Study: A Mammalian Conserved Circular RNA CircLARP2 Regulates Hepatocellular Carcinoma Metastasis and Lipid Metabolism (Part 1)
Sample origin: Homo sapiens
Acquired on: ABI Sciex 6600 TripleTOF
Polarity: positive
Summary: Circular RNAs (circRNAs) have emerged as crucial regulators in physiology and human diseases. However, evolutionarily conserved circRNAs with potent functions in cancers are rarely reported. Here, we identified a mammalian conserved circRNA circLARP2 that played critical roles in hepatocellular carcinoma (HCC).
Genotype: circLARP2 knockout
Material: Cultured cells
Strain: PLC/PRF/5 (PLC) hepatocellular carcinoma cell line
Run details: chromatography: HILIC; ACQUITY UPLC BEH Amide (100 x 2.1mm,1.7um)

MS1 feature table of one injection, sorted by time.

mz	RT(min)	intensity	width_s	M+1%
375.974	4.99	5.0e3	4	-
790.827	4.99	3.0e3	5	-
213.015	4.99	2.2e3	4	-
178.023	5.00	1.8e4	4	-
371.962	5.00	1.7e4	3	-
160.900	5.00	1.2e4	3	-
580.898	5.00	1.0e4	3	-
241.007	5.00	9.7e3	4	-
273.984	5.00	7.7e3	3	-
324.904	5.00	7.6e3	2	-
617.971	5.02	1.9e4	3	-
167.031	5.02	1.8e4	4	-
644.929	5.02	1.5e4	3	-
604.003	5.02	1.2e4	3	-
144.926	5.02	1.0e4	3	-
411.030	5.02	8.3e3	4	-
673.012	5.02	5.2e3	2	-
227.107	5.02	3.6e3	3	-
242.960	5.02	3.5e3	3	-
180.986	5.02	2.8e3	3	-
710.959	5.03	1.8e4	4	20
683.996	5.03	1.3e4	3	-
422.016	5.03	1.2e4	3	-
792.959	5.03	1.2e4	4	-
559.061	5.03	1.1e4	4	-
765.999	5.03	1.0e4	3	-
874.965	5.03	9.7e3	4	-
657.039	5.03	9.2e3	2	-
308.107	5.03	7.9e3	4	-
397.067	5.03	7.8e3	4	-
848.007	5.03	7.4e3	2	-
636.939	5.03	6.3e3	4	-
718.944	5.03	6.0e3	3	-
800.949	5.03	5.8e3	3	-
545.103	5.03	5.0e3	4	-
882.947	5.03	4.9e3	4	-
956.964	5.03	4.7e3	4	-
472.938	5.03	4.5e3	4	-
313.053	5.03	3.9e3	3	-
390.934	5.03	3.5e3	3	-
773.993	5.03	3.5e3	4	-
165.012	5.03	3.2e3	6	-
832.030	5.04	1.7e4	4	27
297.077	5.04	1.2e4	4	-
381.096	5.04	1.2e4	3	-
627.102	5.04	1.1e4	3	-
494.031	5.04	1.0e4	6	28
723.064	5.04	8.9e3	4	-
680.129	5.04	8.8e3	4	-
805.066	5.04	7.5e3	4	-
225.034	5.04	6.6e3	6	-
594.009	5.04	6.2e3	4	-
676.013	5.04	6.1e3	4	-
964.951	5.04	5.9e3	4	-
887.071	5.04	5.6e3	4	-
412.031	5.04	5.0e3	6	-
696.105	5.04	4.8e3	3	-
1046.961	5.04	4.5e3	5	-
512.004	5.04	4.3e3	4	-
740.044	5.04	4.2e3	6	-
1038.964	5.04	4.2e3	3	-
682.145	5.04	4.0e3	3	-
791.111	5.04	3.7e3	4	-
1019.998	5.04	3.5e3	4	-
135.003	5.04	3.4e3	5	-
445.148	5.04	3.3e3	4	-
445.092	5.04	3.2e3	4	-
308.045	5.04	2.9e3	4	-
838.021	5.04	2.6e3	4	-
822.048	5.04	2.5e3	4	-
122.965	5.04	2.3e3	6	-
206.039	5.04	2.3e3	6	-
940.995	5.05	1.8e4	6	24
789.092	5.05	1.8e4	4	28
1022.994	5.05	1.5e4	6	32
914.030	5.05	1.5e4	4	28
390.049	5.05	1.4e4	6	16
490.059	5.05	1.4e4	6	-
205.067	5.05	1.4e4	6	-
953.097	5.05	1.2e4	4	28
871.098	5.05	1.2e4	4	40
461.084	5.05	9.2e3	4	-
996.033	5.05	8.7e3	4	35
1078.037	5.05	7.9e3	4	29
840.013	5.05	6.5e3	4	-
1004.019	5.05	6.2e3	4	-
1035.098	5.05	6.1e3	4	-
922.019	5.05	5.5e3	4	40
1117.102	5.05	5.3e3	4	-
1086.027	5.05	5.1e3	4	-
709.105	5.05	4.9e3	4	-
595.512	5.05	4.2e3	4	-
408.055	5.05	3.4e3	5	-
598.128	5.05	3.3e3	3	-
576.034	5.05	3.0e3	6	-
718.509	5.05	3.0e3	5	-
844.135	5.05	2.6e3	3	-
1144.068	5.06	1.4e4	4	37
203.051	5.06	8.9e3	11	-
1105.003	5.06	8.8e3	6	28
788.538	5.06	8.4e3	5	-
818.063	5.06	8.0e3	8	-
1186.997	5.06	6.2e3	6	-
857.055	5.06	5.2e3	3	-
933.001	5.06	5.1e3	5	-
860.993	5.06	5.0e3	5	-
1168.034	5.06	4.5e3	5	-
677.515	5.06	3.6e3	3	-
309.049	5.06	3.4e3	5	-
243.097	5.06	3.3e3	5	-
939.062	5.06	3.0e3	3	-
737.070	5.06	2.9e3	4	-
490.958	5.06	2.9e3	3	-
508.985	5.06	2.9e3	6	-
120.102	5.06	2.8e3	10	-
1124.530	5.06	2.8e3	3	-
800.515	5.06	2.7e3	3	-
545.013	5.06	2.3e3	5	-
829.532	5.08	1.1e4	3	-
456.965	5.08	1.1e4	6	-
911.539	5.08	1.1e4	4	-
952.543	5.08	9.1e3	5	-
1075.550	5.08	7.0e3	4	46
892.007	5.08	5.8e3	5	-
1116.554	5.08	5.3e3	4	-
636.062	5.08	4.9e3	6	-
810.001	5.08	4.8e3	5	-
1194.994	5.08	4.4e3	5	-
974.004	5.08	4.3e3	5	-
769.008	5.08	3.4e3	7	-
299.008	5.08	3.0e3	6	-
759.519	5.08	2.8e3	5	-
892.503	5.08	2.8e3	3	-
851.503	5.08	2.6e3	3	-
920.025	5.08	2.4e3	4	-
329.016	5.08	2.4e3	4	-
870.535	5.09	9.9e3	5	31
993.545	5.09	9.3e3	4	-
1034.542	5.09	7.7e3	4	74
850.994	5.09	6.2e3	5	-
728.002	5.09	4.6e3	4	-
1198.550	5.09	4.5e3	4	-
1060.004	5.09	3.9e3	6	-
1056.006	5.09	3.5e3	3	-
1138.019	5.09	2.9e3	3	-
817.052	5.10	1.3e4	7	-
420.983	5.10	5.2e3	8	-
338.981	5.10	3.1e3	6	-
1015.510	5.10	2.5e3	3	-
186.420	5.11	1.0e4	23	-
144.046	5.11	7.1e3	3	-
539.973	5.11	3.0e3	8	-
514.405	5.11	2.7e3	3	-
268.170	5.12	1.6e4	7	-
1049.532	5.12	5.8e3	3	-
803.073	5.12	5.1e3	3	-
655.054	5.12	2.2e3	3	-
1158.050	5.13	1.8e4	3	52
360.001	5.13	1.6e4	4	-
929.521	5.13	1.4e4	3	-
1098.024	5.13	1.4e4	5	39
806.518	5.13	1.2e4	4	-
431.662	5.13	1.1e4	8	-
683.514	5.13	8.4e3	3	-
871.040	5.13	7.7e3	7	-
921.035	5.13	7.3e3	3	-
714.023	5.13	6.5e3	3	-
675.029	5.13	6.5e3	3	-
930.029	5.13	6.1e3	3	-
1134.521	5.13	6.0e3	3	-
757.028	5.13	5.9e3	3	-
1135.039	5.13	5.5e3	5	-
841.019	5.13	5.4e3	5	-
1167.044	5.13	5.0e3	3	-
779.006	5.13	4.9e3	3	-
1053.032	5.13	4.6e3	5	-
800.023	5.13	4.4e3	3	-
994.540	5.13	4.1e3	3	-
1158.554	5.13	3.8e3	3	-
1035.544	5.13	3.6e3	7	63
748.540	5.13	3.3e3	4	-
1131.525	5.13	3.2e3	3	-
601.513	5.13	2.6e3	3	-
635.046	5.13	2.1e3	9	-
1177.031	5.13	2.1e3	4	-
1000.532	5.14	1.7e4	4	68
1041.532	5.14	1.7e4	4	26
1082.535	5.14	1.7e4	4	28
713.521	5.14	1.5e4	4	-
960.035	5.14	1.3e4	5	-
1164.540	5.14	1.2e4	4	32
888.516	5.14	1.1e4	3	60
847.513	5.14	1.1e4	3	-
1042.032	5.14	1.1e4	4	-
1083.037	5.14	1.0e4	4	-
1124.040	5.14	1.0e4	4	-
765.512	5.14	1.0e4	5	37
1180.024	5.14	9.8e3	4	42
953.035	5.14	8.5e3	7	-
724.514	5.14	8.5e3	4	44
